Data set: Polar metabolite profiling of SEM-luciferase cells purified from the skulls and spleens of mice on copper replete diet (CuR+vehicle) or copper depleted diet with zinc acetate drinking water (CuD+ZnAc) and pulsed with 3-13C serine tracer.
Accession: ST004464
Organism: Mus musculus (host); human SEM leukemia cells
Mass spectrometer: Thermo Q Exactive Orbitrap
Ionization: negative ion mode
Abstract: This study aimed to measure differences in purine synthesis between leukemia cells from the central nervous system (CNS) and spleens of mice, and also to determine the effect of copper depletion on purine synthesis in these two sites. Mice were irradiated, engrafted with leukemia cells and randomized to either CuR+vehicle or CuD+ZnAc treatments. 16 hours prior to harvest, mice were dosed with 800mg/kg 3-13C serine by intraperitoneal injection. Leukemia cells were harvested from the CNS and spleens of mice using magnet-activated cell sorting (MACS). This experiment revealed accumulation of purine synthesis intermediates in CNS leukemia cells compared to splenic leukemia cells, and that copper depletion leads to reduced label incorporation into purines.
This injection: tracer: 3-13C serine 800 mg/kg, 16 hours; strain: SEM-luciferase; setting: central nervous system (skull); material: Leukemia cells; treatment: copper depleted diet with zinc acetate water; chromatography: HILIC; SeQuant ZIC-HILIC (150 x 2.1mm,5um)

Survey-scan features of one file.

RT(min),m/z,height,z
11.58,197.980,1.7e6,-
11.58,118.942,1.5e6,-
11.58,138.971,1.2e6,-
11.58,408.049,1.0e6,-
11.58,396.973,2.7e5,-
11.58,170.994,2.1e5,-
11.58,991.494,1.8e5,-
11.58,327.181,1.6e5,-
11.60,264.943,1.3e6,-
11.60,261.073,1.2e6,-
11.60,98.956,1.1e6,-
11.60,272.993,6.3e5,-
11.60,602.914,4.5e5,-
11.60,304.983,4.4e5,-
11.60,383.999,2.8e5,-
11.60,826.247,2.7e5,-
11.60,322.995,2.7e5,-
11.60,170.010,2.6e5,-
11.60,168.964,2.4e5,-
11.60,306.999,2.4e5,-
11.60,174.938,2.0e5,-
11.60,763.104,1.4e5,-
11.62,492.934,2.7e6,1
11.62,186.005,1.7e6,-
11.62,380.545,1.1e6,-
11.62,247.058,7.4e5,-
11.62,463.005,5.0e5,-
11.62,431.016,3.6e5,-
11.62,229.047,3.2e5,-
11.62,313.984,3.1e5,-
11.62,273.465,3.0e5,-
11.62,163.077,1.7e5,-
11.62,135.971,1.6e5,-
11.62,266.090,1.5e5,-
11.62,224.057,1.5e5,-
11.64,125.025,3.2e6,1
11.64,196.924,5.7e5,-
11.64,97.960,2.1e5,-
11.64,156.004,1.9e5,-
11.64,229.987,1.7e5,-
11.64,166.052,1.7e5,-
11.64,127.052,1.4e5,-
11.64,237.125,1.4e5,-
11.64,611.991,1.3e5,-
11.66,333.048,3.6e6,1
11.66,496.990,2.0e6,-
11.66,251.962,1.7e6,2
11.66,295.886,6.1e5,-
11.66,762.101,4.6e5,-
11.66,580.932,3.5e5,-
11.66,417.023,2.7e5,-
11.66,197.965,2.1e5,-
11.66,966.936,1.7e5,-
11.68,124.017,3.5e6,1
11.68,504.946,2.0e6,-
11.68,504.931,1.3e6,1
11.68,87.009,1.3e6,-
11.68,365.038,8.2e5,-
11.68,539.985,7.1e5,-
11.68,240.978,5.0e5,-
11.68,158.926,4.5e5,-
11.68,925.991,3.5e5,-
11.68,825.912,2.3e5,-
11.68,319.990,2.1e5,-
11.68,365.055,1.4e5,-
11.69,78.959,2.9e6,-
11.69,323.030,9.5e5,-
11.69,197.914,4.6e5,-
11.69,141.020,4.1e5,-
11.69,275.019,4.0e5,-
11.69,472.979,2.6e5,-
11.69,259.978,2.5e5,-
11.71,288.988,9.2e5,-
11.71,464.000,6.5e5,-
11.71,218.020,2.7e5,-
11.71,185.970,2.6e5,-
11.71,318.048,2.5e5,-
11.71,252.961,2.1e5,-
11.71,313.166,1.4e5,-
11.73,362.052,1.8e6,1
11.73,308.980,7.5e5,-
11.73,416.029,4.8e5,-
11.73,187.062,3.1e5,-
11.73,425.005,1.9e5,-
11.75,180.522,7.4e5,-
11.75,533.061,6.6e5,-
11.75,220.505,5.5e5,-
11.75,392.905,3.1e5,-
11.75,696.973,3.1e5,-
11.77,294.994,3.0e6,1
11.77,87.009,2.5e6,-
11.77,375.039,1.5e6,-
11.77,390.038,1.4e6,-
11.77,217.017,9.4e5,-
11.77,233.031,2.5e5,-
11.77,319.032,2.3e5,-
11.77,362.994,2.1e5,-
11.77,513.092,1.9e5,-
11.79,406.994,7.6e5,-
11.79,407.029,5.9e5,-
11.79,231.001,2.3e5,-
11.79,164.072,2.2e5,-
11.79,129.056,2.1e5,-
11.79,246.043,2.0e5,-
11.79,207.031,1.9e5,-
11.81,174.013,1.1e6,-
11.81,293.998,8.4e5,-
11.81,207.015,6.4e5,-
11.81,182.994,4.3e5,-
11.81,216.020,3.0e5,-
11.81,321.002,2.4e5,-
11.81,113.036,2.4e5,-
11.81,91.040,2.3e5,-
11.81,198.012,1.9e5,-
11.83,290.969,2.8e6,-
11.83,213.002,1.0e6,-
11.83,106.999,6.5e5,-
11.83,405.030,5.1e5,-
11.83,310.970,4.0e5,-
11.83,212.990,3.9e5,-
11.83,505.066,3.6e5,-
11.83,376.043,3.1e5,-
11.83,144.981,2.8e5,-
11.85,211.002,6.6e5,-
11.87,374.043,5.0e5,-
11.87,241.012,4.3e5,-
11.89,474.899,6.4e5,-
11.89,80.012,4.2e5,-
11.91,153.990,4.1e6,-
11.91,181.014,1.1e6,-
11.91,153.986,6.0e5,-
11.91,124.987,5.0e5,-
11.93,197.975,3.5e6,-
11.93,153.988,1.9e6,-
11.93,168.991,8.2e5,-
11.93,123.995,7.0e5,-
11.95,359.027,1.4e6,-
11.95,372.972,7.4e5,-
11.95,124.004,7.1e5,-
11.95,259.023,6.9e5,-
11.95,360.972,4.9e5,-
11.95,111.986,4.3e5,-
11.96,168.984,4.1e6,1
11.96,135.987,3.8e6,-
11.96,604.072,3.5e6,1
11.96,169.992,3.5e6,-
11.96,197.999,2.3e6,-
11.96,155.977,9.2e5,-
11.96,301.532,8.6e5,-
11.96,82.996,8.1e5,-
11.96,164.018,7.9e5,-
11.96,96.004,7.8e5,-
11.96,154.051,7.1e5,-
11.96,236.998,6.5e5,-
11.96,181.992,6.0e5,-
11.96,91.717,5.3e5,-
11.96,300.037,3.3e5,-
11.98,458.904,3.7e6,1
11.98,482.982,2.2e6,1
11.98,154.994,2.0e6,-
11.98,197.914,1.7e6,-
11.98,154.985,9.7e5,-
11.98,193.008,5.7e5,-
11.98,476.897,5.1e5,-
11.98,461.905,3.5e5,-
12.00,125.007,3.3e6,-
12.00,219.969,2.8e6,-
12.00,126.986,1.6e6,-
12.00,107.996,1.3e6,-
12.00,503.961,1.0e6,-
12.00,251.470,9.1e5,-
12.00,161.036,7.4e5,-
12.00,95.014,6.3e5,-
12.00,154.981,4.8e5,-
12.02,98.490,3.5e6,-
12.02,344.978,9.7e5,-
12.02,123.987,5.8e5,-
12.02,305.052,5.1e5,-
12.02,105.022,4.9e5,-
12.04,108.004,3.4e6,-
12.04,107.992,3.0e6,-
12.04,124.994,2.2e6,-
12.04,460.902,1.7e6,-
12.04,105.020,1.7e6,-
12.04,167.989,9.6e5,-
12.04,418.964,7.6e5,-
12.04,98.991,5.9e5,-
12.04,91.717,4.5e5,-
12.04,201.041,3.8e5,-
12.04,142.051,3.4e5,-
12.06,402.013,2.9e6,-
12.06,80.965,2.1e6,-
12.06,215.978,1.4e6,-
12.06,247.010,1.2e6,-
12.06,197.967,8.0e5,-
12.06,264.953,8.0e5,-
12.06,205.036,7.7e5,-
12.06,109.995,7.3e5,-
12.06,154.009,6.9e5,-
12.06,153.983,5.0e5,-
12.06,490.086,3.5e5,-
12.08,197.911,1.7e6,-
12.08,421.064,9.7e5,-
12.08,137.998,5.0e5,-
12.08,313.005,4.8e5,-
12.08,153.978,3.5e5,-
12.10,226.019,1.1e6,-
12.10,201.987,4.8e5,-
12.10,154.009,4.5e5,-
12.10,140.036,4.3e5,-
12.10,144.997,2.5e5,-
12.12,103.004,5.3e5,-
12.12,141.020,4.8e5,-
12.12,73.030,4.2e5,-
12.12,297.913,3.1e5,-
12.14,124.004,3.6e5,-
12.16,337.043,9.5e5,-
12.16,124.023,4.3e5,-
12.16,155.018,4.0e5,-
12.16,175.014,2.6e5,-
12.18,319.032,7.2e5,-
12.18,277.058,3.3e5,-
12.18,109.012,2.0e5,-
12.20,197.997,3.3e6,-
12.20,153.020,2.8e5,-
12.20,124.987,1.9e5,-
12.22,85.030,2.3e6,-
12.22,381.050,8.4e5,-
12.22,107.000,4.9e5,-
12.22,191.011,3.1e5,-
12.22,291.037,2.9e5,-
12.22,116.072,2.9e5,-
12.22,365.038,1.9e5,-
12.23,121.041,4.4e5,-
12.23,197.910,3.9e5,-
12.23,216.910,2.1e5,-
12.25,339.058,1.5e6,-
12.25,349.043,7.0e5,-
12.25,197.914,6.3e5,-
12.25,461.059,6.0e5,-
12.25,267.073,5.4e5,-
12.25,229.977,5.3e5,-
12.25,383.048,4.6e5,-
12.25,112.052,2.5e5,-
12.25,195.030,2.2e5,-
12.25,182.059,2.0e5,-
12.25,346.057,1.6e5,-
12.25,322.046,1.5e5,-
12.27,304.080,1.5e6,1
12.27,259.047,7.5e5,-
12.27,484.050,5.6e5,-
12.27,187.025,4.0e5,-
12.27,257.031,3.0e5,-
12.27,191.028,2.5e5,-
12.27,154.010,2.0e5,-
12.27,207.051,1.7e5,-
12.27,289.022,1.3e5,-
12.29,116.983,3.5e6,-
12.29,208.535,2.1e5,-
12.29,483.966,1.7e5,-
12.29,251.042,1.4e5,-
12.29,197.959,1.3e5,-
12.31,83.014,4.5e5,-
12.31,175.033,1.9e5,-
12.31,506.993,1.4e5,-
12.33,191.029,4.9e5,-
12.33,449.059,1.9e5,-
12.33,158.010,1.8e5,-
12.33,380.987,1.1e5,-
12.35,98.967,5.3e5,-
12.35,198.000,3.8e5,-
12.35,191.013,3.1e5,-
12.35,190.950,1.3e5,-
12.35,366.971,1.1e5,-
12.37,191.011,3.8e5,-
12.37,595.977,1.8e5,-
12.37,200.009,1.4e5,-
12.37,516.966,1.4e5,-
12.37,118.023,1.2e5,-
12.37,104.036,1.2e5,-
12.37,163.077,1.1e5,-
12.39,307.990,2.8e5,-
12.39,263.042,1.5e5,-
12.39,130.040,1.3e5,-
12.39,170.119,1.3e5,-
12.39,251.470,1.2e5,-
12.39,123.057,1.1e5,-
12.39,206.164,1.1e5,-
12.39,151.040,1.1e5,-
12.39,229.987,1.1e5,-
12.41,219.052,2.5e5,-
12.41,143.035,1.6e5,-
12.41,243.045,1.2e5,-
12.41,226.997,1.1e5,-
12.43,422.089,1.3e6,1
12.43,97.030,2.3e5,-
12.43,164.072,2.3e5,-
12.43,128.011,1.4e5,-
12.43,82.961,1.4e5,-
12.43,185.046,1.3e5,-
12.43,74.007,1.2e5,-
12.45,426.939,5.8e5,-
12.45,276.988,1.4e5,-
12.45,134.018,1.1e5,-
12.47,112.988,7.6e5,-
12.47,392.049,4.6e5,-
12.47,249.026,1.3e5,-
12.47,207.024,1.1e5,-
12.49,199.008,1.2e6,-
12.49,125.900,2.3e5,-
12.49,129.092,1.4e5,-
12.49,127.040,1.3e5,-
12.49,128.031,1.3e5,-
12.49,232.925,1.2e5,-
12.49,254.016,1.1e5,-
12.49,155.035,1.1e5,-
12.51,297.084,1.1e5,-
12.53,352.974,1.4e5,-
12.53,838.489,1.2e5,-
12.53,127.052,1.1e5,-
12.55,101.025,3.9e6,-
12.55,125.025,1.9e6,-
12.55,169.015,5.7e5,-
12.55,341.074,4.1e5,-
12.55,190.036,2.8e5,-
12.55,189.041,2.5e5,-
12.55,356.027,1.6e5,-
12.55,170.996,1.4e5,-
12.55,130.015,1.2e5,-
12.57,208.986,1.1e5,-
12.58,158.994,1.7e5,-
12.58,138.965,1.4e5,-
12.60,172.026,2.7e6,1
12.60,427.055,8.8e5,1
12.60,189.125,3.2e5,-
12.60,130.088,1.5e5,-
12.60,139.015,1.1e5,-
12.62,312.037,3.9e6,1
12.62,88.988,1.8e6,-
12.62,125.025,1.7e6,-
12.62,388.946,1.3e6,-
12.62,142.028,1.8e5,-
12.62,115.999,1.6e5,-
12.62,410.928,1.4e5,-
12.62,146.994,1.2e5,-
12.62,293.140,1.1e5,-
12.64,315.996,4.9e5,-
12.64,318.893,1.4e5,-
12.64,427.942,1.4e5,-
12.66,254.992,4.8e5,-
12.66,361.043,4.3e5,-
12.66,211.002,2.2e5,-
12.66,271.975,2.0e5,-
12.66,565.951,1.6e5,-
12.66,136.054,1.3e5,-
12.68,131.083,6.4e5,-
12.68,138.969,3.5e5,-
12.68,261.026,3.4e5,-
12.68,323.063,3.3e5,-
12.68,293.016,2.8e5,-
12.68,426.059,2.4e5,-
12.68,386.035,2.2e5,-
12.68,353.038,1.6e5,-
12.68,134.994,1.5e5,-
12.68,559.941,1.4e5,-
12.68,229.013,1.4e5,-
12.68,266.090,1.3e5,-
12.68,167.035,1.2e5,-
12.70,229.959,3.9e6,-
12.70,155.000,1.2e6,-
12.70,543.967,1.0e6,-
12.70,362.052,9.1e5,1
12.70,543.952,6.1e5,1
12.70,321.048,3.3e5,-
12.70,479.070,2.5e5,-
12.70,512.957,2.4e5,-
12.70,220.505,2.1e5,-
12.70,641.939,1.6e5,-
12.70,116.979,1.5e5,-
12.70,158.926,1.2e5,-
12.70,150.057,1.1e5,-
12.70,165.067,1.1e5,-
12.72,442.019,3.0e6,1
12.72,337.043,2.5e6,1
12.72,451.075,2.9e5,-
12.72,91.030,1.7e5,-
12.74,80.965,1.7e6,-
12.74,271.473,6.4e5,-
12.74,185.969,5.8e5,-
12.74,154.004,1.9e5,-
12.74,207.031,1.6e5,-
12.74,154.063,1.6e5,-
12.74,126.056,1.5e5,-
12.76,409.045,4.5e5,-
12.76,204.034,3.6e5,-
12.76,231.955,3.6e5,-
12.76,387.059,1.4e5,-
12.76,408.048,1.3e5,-
12.76,124.004,1.1e5,-
12.78,248.024,5.9e5,-
